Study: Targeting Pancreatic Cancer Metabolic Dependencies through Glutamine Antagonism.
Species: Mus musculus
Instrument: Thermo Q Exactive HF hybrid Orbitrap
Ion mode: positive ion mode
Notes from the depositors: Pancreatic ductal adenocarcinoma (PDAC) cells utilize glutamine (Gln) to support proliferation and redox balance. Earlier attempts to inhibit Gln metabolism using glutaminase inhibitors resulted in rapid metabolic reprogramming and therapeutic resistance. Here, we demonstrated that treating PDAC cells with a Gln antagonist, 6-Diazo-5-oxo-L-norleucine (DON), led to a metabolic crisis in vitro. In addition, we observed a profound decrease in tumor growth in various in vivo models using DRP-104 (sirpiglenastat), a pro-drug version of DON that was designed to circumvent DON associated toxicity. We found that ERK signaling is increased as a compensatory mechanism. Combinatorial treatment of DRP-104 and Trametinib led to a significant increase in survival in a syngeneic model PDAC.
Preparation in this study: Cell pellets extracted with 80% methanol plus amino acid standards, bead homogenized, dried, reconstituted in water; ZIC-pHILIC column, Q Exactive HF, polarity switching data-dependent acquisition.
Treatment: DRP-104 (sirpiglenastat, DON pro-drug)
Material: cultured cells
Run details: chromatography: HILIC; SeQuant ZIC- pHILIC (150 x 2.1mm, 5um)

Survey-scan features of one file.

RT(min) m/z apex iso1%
10.21 147.076 3.4e4 -
10.23 121.874 7.7e4 -
10.23 121.851 6.0e4 -
10.23 212.034 4.9e4 -
10.23 101.017 3.6e4 -
10.26 121.896 5.5e4 -
10.26 77.989 5.1e4 -
10.26 151.029 4.3e4 -
10.26 186.076 3.2e4 -
10.28 201.016 1.9e5 -
10.28 222.997 9.6e4 -
10.28 144.928 3.2e4 -
10.30 416.155 6.3e4 -
10.32 233.063 9.1e4 -
10.32 78.011 5.7e4 -
10.32 308.045 4.1e4 -
10.34 309.041 1.8e5 -
10.34 204.098 5.8e4 -
10.34 227.050 5.7e4 -
10.34 205.121 4.8e4 -
10.34 121.853 4.4e4 -
10.34 275.134 3.9e4 -
10.37 264.107 4.9e4 -
10.37 349.117 4.7e4 -
10.39 212.038 1.9e5 -
10.39 171.149 1.1e5 -
10.39 193.134 5.7e4 -
10.39 205.014 4.9e4 -
10.41 291.108 3.7e4 -
10.41 293.079 3.2e4 -
10.44 221.042 6.6e4 -
10.44 78.009 5.6e4 -
10.44 487.490 3.6e4 -
10.46 362.100 1.4e5 -
10.46 292.035 1.0e5 -
10.46 228.196 7.7e4 -
10.46 99.044 4.4e4 -
10.46 703.573 4.0e4 42
10.48 129.055 2.6e5 -
10.48 147.065 1.3e5 -
